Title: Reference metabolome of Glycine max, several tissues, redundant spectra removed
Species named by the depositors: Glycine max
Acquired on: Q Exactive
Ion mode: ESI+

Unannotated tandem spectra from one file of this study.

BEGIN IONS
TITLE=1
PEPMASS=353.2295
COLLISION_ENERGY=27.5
353.2288 100
81.0696 1
319.0458 1
END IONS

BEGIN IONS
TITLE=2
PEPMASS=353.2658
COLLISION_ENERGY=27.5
353.2657 100
92.1085 3
339.2395 2
84.5052 2
50.8903 2
54.4447 2
END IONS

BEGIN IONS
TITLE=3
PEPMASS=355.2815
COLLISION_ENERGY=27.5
355.2810 100
69.0697 1
88.0753 1
70.0653 1
55.0545 1
83.0852 1
END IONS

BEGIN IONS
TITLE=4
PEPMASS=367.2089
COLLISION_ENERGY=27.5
367.2085 100
93.0697 1
91.0536 1
105.0695 1
107.0854 1
81.0336 1
242.9090 1
259.3194 1
55.0545 1
83.0854 1
245.1546 1
70.9162 1
END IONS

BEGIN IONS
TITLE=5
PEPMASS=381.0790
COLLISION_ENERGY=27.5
381.0805 100
152.1018 10
151.3979 10
61.9424 9
51.5931 8
END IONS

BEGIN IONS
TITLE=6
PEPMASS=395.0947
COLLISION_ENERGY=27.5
395.0946 100
172.2602 5
172.7400 5
244.6187 4
69.0369 4
54.8170 4
69.1193 3
END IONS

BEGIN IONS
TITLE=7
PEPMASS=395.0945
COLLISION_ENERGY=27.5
395.0937 100
383.4343 11
252.0063 11
204.7688 9
75.9772 8
END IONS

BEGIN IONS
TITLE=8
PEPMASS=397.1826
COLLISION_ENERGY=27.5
136.0616 100
268.1035 13
END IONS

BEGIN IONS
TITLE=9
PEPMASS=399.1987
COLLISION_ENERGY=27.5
399.2006 100
55.0545 2
81.0701 1
91.0539 1
184.0736 1
121.1010 1
287.0367 1
55.9492 1
END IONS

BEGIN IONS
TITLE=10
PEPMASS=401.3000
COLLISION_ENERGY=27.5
62.9819 100
401.2993 85
98.6349 5
323.4034 5
276.4610 5
129.2063 5
171.6169 5
79.3469 5
78.6842 5
73.8677 5
59.8430 4
END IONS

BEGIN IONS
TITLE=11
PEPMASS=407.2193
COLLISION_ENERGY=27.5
95.0850 100
109.1008 79
81.0696 79
91.0538 70
67.0541 68
93.0696 61
105.0698 61
55.0545 56
69.0698 47
79.0540 44
86.0962 41
157.1015 33
121.0642 33
107.0858 33
77.8864 32
END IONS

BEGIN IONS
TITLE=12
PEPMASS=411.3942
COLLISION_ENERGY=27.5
72.0807 100
55.0545 14
END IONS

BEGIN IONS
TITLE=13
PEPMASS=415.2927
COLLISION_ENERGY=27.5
415.2924 100
END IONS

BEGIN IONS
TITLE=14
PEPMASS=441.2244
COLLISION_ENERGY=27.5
441.2241 100
86.0961 14
107.0854 14
93.0699 13
121.1011 13
95.0851 12
105.0697 11
430.0418 9
67.0542 9
85.0278 8
END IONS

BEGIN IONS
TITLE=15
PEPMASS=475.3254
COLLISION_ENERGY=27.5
249.1568 100
END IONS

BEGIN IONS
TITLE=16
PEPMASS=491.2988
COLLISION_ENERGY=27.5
491.2985 100
181.0491 1
85.0281 1
END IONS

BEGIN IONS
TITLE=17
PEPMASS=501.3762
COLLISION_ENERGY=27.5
501.3755 100
92.1096 1
116.0711 1
70.0651 1
281.0677 1
488.1766 1
55.9560 1
END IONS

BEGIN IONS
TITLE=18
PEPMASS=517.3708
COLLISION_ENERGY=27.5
517.3701 100
187.7754 1
391.7402 1
END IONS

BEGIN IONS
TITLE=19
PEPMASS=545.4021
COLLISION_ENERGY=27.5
545.4013 100
81.0696 1
67.0542 1
112.8540 1
409.9943 1
END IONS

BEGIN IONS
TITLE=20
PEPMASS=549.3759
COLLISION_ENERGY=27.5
549.3737 100
57.0700 3
95.0854 2
378.2516 2
377.2464 2
81.0697 2
79.0541 2
92.1090 1
192.1454 1
417.7432 1
67.0541 1
274.2036 1
214.7911 1
125.9888 1
END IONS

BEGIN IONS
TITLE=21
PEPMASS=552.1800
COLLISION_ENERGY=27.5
136.0616 100
268.1035 21
END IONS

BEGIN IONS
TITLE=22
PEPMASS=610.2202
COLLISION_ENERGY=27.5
136.0616 100
268.1034 23
END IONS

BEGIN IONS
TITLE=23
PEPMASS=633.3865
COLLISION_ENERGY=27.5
328.1876 100
137.0594 6
END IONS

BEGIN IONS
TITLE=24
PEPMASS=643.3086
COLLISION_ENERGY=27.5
643.3079 100
184.0723 7
86.0964 6
81.0697 5
496.5872 5
553.8352 5
581.7328 4
67.0542 4
END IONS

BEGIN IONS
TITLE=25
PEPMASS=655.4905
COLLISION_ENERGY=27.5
655.4901 100
67.0543 5
92.1096 4
81.0696 3
187.9201 3
514.1689 3
162.7941 2
355.6792 2
END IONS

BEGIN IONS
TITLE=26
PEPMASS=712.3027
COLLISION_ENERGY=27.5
136.0617 100
268.1036 16
END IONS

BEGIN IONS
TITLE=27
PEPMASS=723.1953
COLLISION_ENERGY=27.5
381.0787 100
END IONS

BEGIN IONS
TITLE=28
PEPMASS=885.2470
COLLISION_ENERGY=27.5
543.1317 100
544.1316 5
381.0779 4
147.0438 4
END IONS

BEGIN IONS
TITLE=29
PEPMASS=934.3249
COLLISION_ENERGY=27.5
136.0616 100
268.1035 20
END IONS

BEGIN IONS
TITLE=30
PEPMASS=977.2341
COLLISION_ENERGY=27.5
255.0648 100
271.0597 30
199.0752 9
459.1281 6
137.0233 5
END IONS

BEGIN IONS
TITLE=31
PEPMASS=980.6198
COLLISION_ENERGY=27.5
184.0731 100
86.0963 36
124.9996 26
496.3392 19
END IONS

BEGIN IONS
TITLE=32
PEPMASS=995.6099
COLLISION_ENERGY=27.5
184.0730 100
86.0963 42
124.9996 28
518.3234 17
98.9839 4
END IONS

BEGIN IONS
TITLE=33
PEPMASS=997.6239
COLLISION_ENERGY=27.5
184.0730 100
86.0962 35
124.9996 26
520.3387 20
END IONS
